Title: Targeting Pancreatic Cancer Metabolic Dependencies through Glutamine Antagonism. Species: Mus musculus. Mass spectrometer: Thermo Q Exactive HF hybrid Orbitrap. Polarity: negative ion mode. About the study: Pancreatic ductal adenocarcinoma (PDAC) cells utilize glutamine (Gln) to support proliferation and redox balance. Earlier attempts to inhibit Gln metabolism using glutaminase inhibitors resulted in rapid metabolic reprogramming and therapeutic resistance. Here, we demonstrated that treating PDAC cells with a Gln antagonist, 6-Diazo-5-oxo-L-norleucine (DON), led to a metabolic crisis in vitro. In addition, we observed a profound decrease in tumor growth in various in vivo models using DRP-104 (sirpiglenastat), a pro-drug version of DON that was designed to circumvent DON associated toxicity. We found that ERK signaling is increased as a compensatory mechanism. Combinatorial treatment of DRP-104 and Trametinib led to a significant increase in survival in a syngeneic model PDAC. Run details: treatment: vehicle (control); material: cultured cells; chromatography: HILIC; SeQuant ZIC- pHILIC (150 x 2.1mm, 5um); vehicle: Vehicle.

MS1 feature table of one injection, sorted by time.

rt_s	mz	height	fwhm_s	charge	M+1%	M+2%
1532	121.919	2.8e4	11	-	-	-
1535	116.927	1.6e5	25	-	-	-
1535	232.924	4.4e4	24	-	-	-
1536	408.854	6.5e4	17	1	14	-
1536	116.933	5.3e4	51	-	-	-
1536	355.872	4.9e4	14	-	-	-
1537	94.996	9.5e4	31	-	-	-
1537	91.037	5.0e4	24	-	-	-
1537	375.868	4.5e4	14	-	-	-
1537	522.804	3.4e4	11	-	-	-
1537	628.768	2.6e4	11	-	-	-
1539	456.833	6.6e4	13	-	-	-
1539	173.957	4.3e4	15	1	14	-
1540	350.870	1.9e5	10	1	3	5
1540	166.015	2.6e4	23	-	-	-
1542	538.779	2.8e4	8	-	-	-
1542	284.898	2.8e4	13	-	-	-
1543	432.815	9.0e4	10	-	-	-
1543	94.962	8.3e4	6	-	-	-
1543	472.807	3.7e4	10	-	-	-
1543	165.019	2.6e4	53	-	-	-
1545	178.933	1.6e5	11	-	-	-
1545	366.843	9.7e4	11	-	-	-
1546	326.851	1.5e5	11	-	-	-
1546	488.781	3.5e4	10	-	-	-
1547	382.817	7.8e4	11	-	-	-
1547	448.788	6.3e4	10	-	-	-
1547	139.006	4.3e4	35	-	-	-
1547	504.755	2.6e4	10	-	-	-
1550	464.763	5.2e4	13	-	-	-
1550	91.005	4.8e4	10	-	-	-
1550	156.951	4.0e4	25	-	-	-
1552	94.963	9.2e4	14	-	-	-
1552	121.919	2.6e4	15	-	-	-
1553	398.791	6.8e4	39	-	-	-
1554	125.899	1.2e5	38	-	-	-
1554	94.962	7.5e4	8	-	-	-
1554	128.035	2.6e4	44	-	-	-
1556	116.935	6.7e4	11	-	-	-
1556	480.736	4.9e4	33	1	8	31
1556	182.930	4.3e4	31	-	-	-
1556	72.957	3.8e4	28	-	-	-
1556	95.967	3.2e4	28	-	-	-
1557	121.919	2.7e4	14	-	-	-
1559	94.963	6.7e4	10	-	-	-
1559	72.958	3.0e4	10	-	-	-
1559	95.968	2.6e4	10	-	-	-
1560	91.037	4.9e4	15	-	-	-
1561	139.974	1.8e5	22	-	-	-
1561	198.904	1.5e5	18	-	-	-
1561	238.859	1.2e5	22	-	-	-
1561	94.996	9.0e4	21	-	-	-
1561	74.967	8.7e4	22	-	-	-
1561	414.765	7.0e4	30	-	-	-
1561	496.710	5.6e4	25	-	-	-
1561	430.738	4.5e4	22	-	-	-
1561	360.796	3.6e4	33	-	-	-
1563	292.827	1.7e5	23	-	-	-
1563	374.772	1.1e5	21	-	-	-
1563	294.825	3.9e4	23	-	-	-
1563	336.817	3.0e4	23	-	-	-
1566	376.770	3.3e4	22	-	-	-
1567	116.936	6.1e4	23	-	-	-
1568	358.799	1.6e5	33	-	-	-
1568	154.948	3.1e4	7	-	-	-
1570	91.037	5.1e4	7	-	-	-
1570	72.980	3.6e4	7	-	-	-
1570	96.002	3.2e4	7	-	-	-
1570	121.919	2.7e4	10	-	-	-
1572	91.005	5.0e4	19	-	-	-
1572	121.918	2.7e4	8	-	-	-
1574	116.981	6.3e4	20	-	-	-
1576	278.851	3.4e4	39	-	-	-
1578	91.005	5.1e4	11	-	-	-
1578	76.957	2.6e4	25	-	-	-
1579	166.015	3.0e4	25	-	-	-
1581	342.825	1.4e5	18	-	-	-
1581	118.957	4.4e4	5	-	-	-
1581	464.763	4.4e4	16	-	-	-
1581	166.093	2.9e4	11	-	-	-
1581	167.057	2.8e4	18	-	-	-
1583	382.817	6.5e4	17	-	-	-
1583	127.983	2.6e4	20	-	-	-
1585	326.851	1.1e5	18	1	4	11
1585	448.789	3.7e4	15	-	-	-
1585	157.123	2.8e4	29	-	-	-
1585	165.018	2.7e4	18	-	-	-
1586	94.996	9.9e4	11	-	-	-
1586	121.920	2.8e4	18	-	-	-
1587	94.963	1.1e5	11	-	-	-
1589	91.005	5.4e4	14	-	-	-
1589	167.057	3.2e4	63	-	-	-
1589	432.814	3.2e4	24	-	-	-
1590	366.843	6.1e4	18	-	-	-
1590	128.035	2.8e4	31	-	-	-
1592	178.933	1.4e5	25	-	-	-
1593	94.963	1.1e5	13	-	-	-
1596	310.877	1.0e5	36	-	-	-
1596	165.019	4.3e4	33	-	-	-
1596	166.092	2.9e4	19	-	-	-
1596	172.998	2.9e4	13	-	-	-
1597	416.841	3.6e4	27	-	-	-
1597	167.057	3.2e4	24	-	-	-
1599	350.869	6.5e4	36	-	-	-
1599	91.037	5.1e4	6	-	-	-
1599	91.006	4.7e4	11	-	-	-
1599	172.917	2.8e4	11	-	-	-
1599	166.093	2.8e4	6	-	-	-
1603	94.996	1.2e5	19	-	-	-
1603	91.037	5.5e4	21	-	-	-
1603	172.999	3.9e4	8	-	-	-
1603	166.092	3.1e4	29	-	-	-
1603	76.981	2.8e4	31	-	-	-
1604	134.972	2.7e4	31	-	-	-
1607	94.963	1.1e5	7	-	-	-
1607	172.915	3.7e4	10	-	-	-
1607	127.982	2.9e4	10	-	-	-
1607	166.014	2.9e4	10	-	-	-
1610	139.006	8.0e4	14	-	-	-
1612	94.963	6.9e4	8	-	-	-
1614	121.919	2.9e4	18	-	-	-
1617	114.935	1.5e5	22	-	-	-
1617	94.963	1.1e5	7	-	-	-
1619	400.867	3.6e4	109	-	-	-
1622	94.996	1.1e5	17	-	-	-
1622	172.998	3.9e4	10	-	-	-
1622	128.035	2.8e4	48	-	-	-
1622	121.920	2.8e4	8	-	-	-
1626	114.935	1.4e5	38	-	-	-
1626	139.006	9.2e4	29	-	-	-
1626	132.867	2.8e4	105	-	-	-
1629	94.963	1.1e5	19	-	-	-
1629	91.005	5.7e4	16	-	-	-
1629	76.957	2.8e4	26	-	-	-
1630	77.968	3.9e4	130	-	-	-
1630	121.921	2.6e4	16	-	-	-
1633	125.899	7.9e4	7	-	-	-
1635	155.946	3.4e4	44	-	-	-
1635	166.015	3.2e4	19	-	-	-
1636	127.983	3.1e4	19	-	-	-
1639	165.019	5.1e4	23	-	-	-
1639	93.018	4.9e4	58	-	-	-
1639	168.049	2.7e4	62	-	-	-
1640	167.057	3.3e4	15	-	-	-
1643	94.963	1.0e5	8	-	-	-
1644	121.921	2.7e4	20	-	-	-
1645	94.996	1.0e5	18	-	-	-
1645	135.029	2.8e4	94	-	-	-
1647	91.005	5.5e4	7	-	-	-
1647	172.916	4.4e4	11	-	-	-
1647	168.050	2.8e4	65	-	-	-
1648	140.977	4.0e4	47	-	-	-
1651	121.922	2.8e4	18	-	-	-
1652	94.963	1.2e5	5	-	-	-
1652	125.899	9.0e4	18	-	-	-
1652	165.019	6.3e4	118	-	-	-
1652	91.005	5.5e4	16	-	-	-
1652	166.015	3.2e4	5	-	-	-
1652	127.983	3.2e4	11	-	-	-
1652	76.957	2.8e4	11	-	-	-
1654	139.006	8.3e4	14	-	-	-
1654	172.917	4.0e4	16	-	-	-
1655	172.998	4.2e4	48	-	-	-
1656	94.996	1.2e5	25	-	-	-
1656	91.037	5.8e4	37	-	-	-
1656	166.092	3.1e4	30	-	-	-
1656	76.981	3.0e4	30	-	-	-
1658	89.042	1.2e5	210	-	-	-
1660	139.006	1.0e5	14	-	-	-
1662	91.005	5.0e4	19	-	-	-
1663	172.915	4.3e4	11	-	-	-
1663	166.014	3.0e4	11	-	-	-
1663	127.982	3.0e4	18	-	-	-
1663	76.957	2.6e4	18	-	-	-
1667	125.899	9.4e4	19	-	-	-
1667	121.919	2.7e4	17	-	-	-
1670	114.935	1.2e5	22	-	-	-
1673	155.946	4.1e4	58	-	-	-
1676	178.933	2.8e4	84	-	-	-
1677	139.006	9.2e4	18	-	-	-
1678	94.963	1.0e5	7	-	-	-
1680	93.018	5.5e4	45	-	-	-
1681	172.917	4.3e4	21	-	-	-
1681	127.983	3.1e4	21	-	-	-
1683	125.899	7.8e4	11	-	-	-
1688	94.996	1.2e5	23	-	-	-
1688	166.093	3.1e4	29	-	-	-
1688	157.123	2.9e4	8	-	-	-
1688	76.981	2.8e4	29	-	-	-
1688	128.036	2.7e4	45	-	-	-
1690	91.037	5.8e4	29	-	-	-
1692	94.963	1.1e5	29	-	-	-
1692	127.982	2.7e4	14	-	-	-
1694	91.005	5.5e4	6	-	-	-
1694	172.915	3.8e4	11	-	-	-
1694	166.014	2.8e4	11	-	-	-
1694	121.921	2.7e4	8	-	-	-
1695	94.963	1.1e5	10	-	-	-
1696	125.899	9.5e4	14	-	-	-
1698	94.997	1.1e5	7	-	-	-
